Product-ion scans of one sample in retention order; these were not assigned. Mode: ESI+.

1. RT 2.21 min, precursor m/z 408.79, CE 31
STRONG (above 15% of base peak): 205.11, 188.14. WEAK (below 15%): 146.17.

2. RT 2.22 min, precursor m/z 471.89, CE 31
STRONG (above 15% of base peak): 223.15, 152.11. WEAK (below 15%): 224.15, 459.83, 206.25, 454.17, 176.09, 405.50, 453.13, 153.19, 188.15, 413.63, 156.21, 378.24, 410.42, 135.04.

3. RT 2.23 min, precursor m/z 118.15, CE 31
STRONG (above 15% of base peak): 72.13.

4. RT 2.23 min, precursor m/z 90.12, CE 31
STRONG (above 15% of base peak): 72.08, 61.81. WEAK (below 15%): 73.05, 60.85, 60.17, 58.10, 59.05.

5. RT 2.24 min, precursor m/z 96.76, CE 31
STRONG (above 15% of base peak): 69.06, 79.19, 55.43. WEAK (below 15%): 80.25, 70.08.

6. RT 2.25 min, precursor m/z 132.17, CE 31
STRONG (above 15% of base peak): 86.23.

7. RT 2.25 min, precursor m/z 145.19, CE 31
STRONG (above 15% of base peak): 85.15, 127.07. WEAK (below 15%): 86.10, 103.11, 99.11.

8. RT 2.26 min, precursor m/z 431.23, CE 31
STRONG (above 15% of base peak): 419.21, 203.08, 414.09, 349.82. WEAK (below 15%): 335.90, 344.78, 413.23, 414.82, 157.17, 317.25, 343.08, 358.92, 175.06, 288.34, 401.83, 358.06, 405.05, 398.78, 407.81, 400.13, 341.03, 315.16.

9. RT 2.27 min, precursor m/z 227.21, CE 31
STRONG (above 15% of base peak): 209.16. WEAK (below 15%): 100.16, 210.21.

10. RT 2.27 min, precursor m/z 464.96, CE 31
STRONG (above 15% of base peak): 444.16, 452.84. WEAK (below 15%): 189.11, 438.16, 446.29, 409.40, 286.11, 395.95, 447.26, 395.29, 161.18, 453.75, 445.02, 457.46, 402.00, 317.26, 400.20, 391.49.

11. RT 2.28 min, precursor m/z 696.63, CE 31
STRONG (above 15% of base peak): 687.56, 631.02, 544.88, 640.14, 602.57, 545.61, 678.62, 622.08, 674.65, 535.85. WEAK (below 15%): 536.61, 575.37, 446.28, 317.31, 428.35, 688.50, 679.45, 631.98, 646.29, 673.85, 665.37, 572.27, 557.39, 613.20, 593.47, 315.19, 528.17, 444.21.

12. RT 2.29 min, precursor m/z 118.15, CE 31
STRONG (above 15% of base peak): 72.11.

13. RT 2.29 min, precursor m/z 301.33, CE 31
STRONG (above 15% of base peak): 244.19, 201.15, 145.15, 220.20, 160.11, 245.27. WEAK (below 15%): 159.13, 203.26, 229.23, 202.27, 101.20, 230.20, 242.25, 146.19, 221.32, 158.18, 241.34, 171.12, 258.17, 218.26, 161.13, 216.30, 177.32, 119.14.

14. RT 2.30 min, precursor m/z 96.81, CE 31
STRONG (above 15% of base peak): 69.18, 79.11, 55.08, 96.98. WEAK (below 15%): 67.29.

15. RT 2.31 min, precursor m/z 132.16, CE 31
STRONG (above 15% of base peak): 86.13.

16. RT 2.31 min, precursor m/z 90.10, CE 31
STRONG (above 15% of base peak): 61.98, 72.07, 60.89, 73.13. WEAK (below 15%): 89.90.

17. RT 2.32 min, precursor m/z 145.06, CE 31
STRONG (above 15% of base peak): 85.09, 127.12. WEAK (below 15%): 86.17, 103.10, 99.11.

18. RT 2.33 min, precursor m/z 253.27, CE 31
STRONG (above 15% of base peak): 225.26. WEAK (below 15%): 226.21, 154.15, 197.20, 210.18.

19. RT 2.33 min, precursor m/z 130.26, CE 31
STRONG (above 15% of base peak): 74.16, 130.19. WEAK (below 15%): 57.20, 84.11, 112.24, 75.20.

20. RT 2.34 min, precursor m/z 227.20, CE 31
STRONG (above 15% of base peak): 209.19. WEAK (below 15%): 100.22, 210.24, 117.14.

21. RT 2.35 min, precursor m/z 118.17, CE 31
STRONG (above 15% of base peak): 72.12.

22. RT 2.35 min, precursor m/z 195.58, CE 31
STRONG (above 15% of base peak): 153.09, 164.04, 152.13, 154.10, 177.09, 178.05. WEAK (below 15%): 163.11, 151.07, 138.08, 89.11, 133.05, 167.16, 137.10, 150.16, 149.09, 168.07, 179.03, 135.14, 136.16, 139.17.

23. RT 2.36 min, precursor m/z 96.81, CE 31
STRONG (above 15% of base peak): 69.10, 79.19, 55.23. WEAK (below 15%): 68.31, 78.18.

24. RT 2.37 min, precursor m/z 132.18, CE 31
STRONG (above 15% of base peak): 86.14.

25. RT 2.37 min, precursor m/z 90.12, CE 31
STRONG (above 15% of base peak): 72.05, 62.00, 61.09. WEAK (below 15%): 73.11, 90.28.

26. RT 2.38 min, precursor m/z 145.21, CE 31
STRONG (above 15% of base peak): 85.10, 127.07. WEAK (below 15%): 86.17, 103.13, 99.06.

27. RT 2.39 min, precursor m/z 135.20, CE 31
STRONG (above 15% of base peak): 89.14. WEAK (below 15%): 107.18.

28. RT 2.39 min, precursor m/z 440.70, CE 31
STRONG (above 15% of base peak): 340.86. WEAK (below 15%): 431.88, 201.10.

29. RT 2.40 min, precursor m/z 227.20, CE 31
STRONG (above 15% of base peak): 209.20. WEAK (below 15%): 100.16, 210.27.

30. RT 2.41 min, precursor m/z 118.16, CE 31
STRONG (above 15% of base peak): 72.10.

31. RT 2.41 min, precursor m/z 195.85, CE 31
STRONG (above 15% of base peak): 163.89. WEAK (below 15%): 178.10, 177.07, 154.17, 151.13, 138.23, 133.18, 150.10, 179.16.

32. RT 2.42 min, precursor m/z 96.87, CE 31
STRONG (above 15% of base peak): 69.16, 79.17, 55.08, 97.04. WEAK (below 15%): 70.28, 67.07.

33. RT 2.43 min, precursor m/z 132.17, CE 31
STRONG (above 15% of base peak): 86.22.

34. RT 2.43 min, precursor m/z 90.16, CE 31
STRONG (above 15% of base peak): 72.07, 61.53, 62.15. WEAK (below 15%): 60.64, 73.24, 59.53.

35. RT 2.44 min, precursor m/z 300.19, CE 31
STRONG (above 15% of base peak): 283.16.

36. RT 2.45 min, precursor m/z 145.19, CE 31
STRONG (above 15% of base peak): 85.12, 127.03. WEAK (below 15%): 86.07, 103.18, 99.12.

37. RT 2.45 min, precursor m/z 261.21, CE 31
STRONG (above 15% of base peak): 132.14, 86.14, 244.11. WEAK (below 15%): 243.15, 198.10.

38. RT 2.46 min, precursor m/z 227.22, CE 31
STRONG (above 15% of base peak): 209.17. WEAK (below 15%): 100.15, 210.18, 117.20.

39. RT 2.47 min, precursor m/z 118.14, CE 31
STRONG (above 15% of base peak): 72.12.

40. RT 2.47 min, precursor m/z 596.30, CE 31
STRONG (above 15% of base peak): 460.57, 501.81, 487.93, 502.61, 525.92, 452.44. WEAK (below 15%): 492.92, 585.93, 489.02, 403.78, 584.11, 542.47, 443.50, 583.18, 341.38, 493.84, 462.10, 527.00, 438.25.

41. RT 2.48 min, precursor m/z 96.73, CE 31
STRONG (above 15% of base peak): 79.13, 69.08, 97.01, 68.02. WEAK (below 15%): 67.14, 78.06, 55.23.

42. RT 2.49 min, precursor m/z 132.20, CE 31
STRONG (above 15% of base peak): 86.14.

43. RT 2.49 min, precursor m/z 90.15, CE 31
STRONG (above 15% of base peak): 72.16, 62.03, 61.20. WEAK (below 15%): 73.13, 59.98, 90.19.

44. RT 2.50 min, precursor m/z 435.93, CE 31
STRONG (above 15% of base peak): 423.85, 342.93. WEAK (below 15%): 351.92, 203.02, 421.19, 356.85, 418.06, 421.95, 365.89, 157.21, 362.55, 317.25, 175.11, 408.98, 428.32, 412.16, 403.52, 347.97, 344.90, 288.17.

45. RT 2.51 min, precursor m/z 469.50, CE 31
STRONG (above 15% of base peak): 448.85, 457.59. WEAK (below 15%): 189.10, 402.42, 446.25, 416.46, 442.97, 161.12, 407.32, 317.26, 286.04.

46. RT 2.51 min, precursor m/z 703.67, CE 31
STRONG (above 15% of base peak): 552.02, 694.60, 638.04, 685.63, 647.13, 629.09, 609.57, 681.62, 446.25, 688.41, 317.33. WEAK (below 15%): 542.89, 575.52, 686.49, 557.30, 672.60, 695.50, 653.30, 677.20, 428.44, 553.13, 572.35, 315.16, 610.48, 444.27, 543.79, 426.28, 573.34.

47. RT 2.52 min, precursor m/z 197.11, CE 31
STRONG (above 15% of base peak): 178.99. WEAK (below 15%): 151.11, 169.18, 124.06, 164.01.

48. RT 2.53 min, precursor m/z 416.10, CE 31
STRONG (above 15% of base peak): 399.04. WEAK (below 15%): 343.10.

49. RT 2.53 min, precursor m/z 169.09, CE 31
STRONG (above 15% of base peak): 151.13. WEAK (below 15%): 150.36.

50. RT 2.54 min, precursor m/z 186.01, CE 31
STRONG (above 15% of base peak): 110.10, 167.08. WEAK (below 15%): 111.16, 168.08, 156.94, 169.07, 138.90.

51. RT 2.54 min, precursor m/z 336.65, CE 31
STRONG (above 15% of base peak): 295.10, 319.21, 291.20, 309.23, 290.18, 318.32, 278.15. WEAK (below 15%): 304.19, 317.59, 292.19, 320.18, 305.15, 308.15, 294.12, 310.14, 280.24, 293.12, 266.31, 321.16, 279.17, 276.23, 250.27, 274.21, 277.08, 169.33, 264.28, 306.36, 328.14.

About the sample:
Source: Rattus norvegicus
MS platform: Thermo Q Exactive Orbitrap
Study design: Study of cerebral metabolite pools in rat brain after acute cocaine injection and after withdrawal following repeated cocaine, compared with controls.
Sample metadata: material: brain tissue; method: positive mode, reversed phase C18-PFP; chromatography: Reversed phase; ACE Excel 2 C18-PFP (100 x 2.1mm, 2um)
Title: Cocaine administration and withdrawal
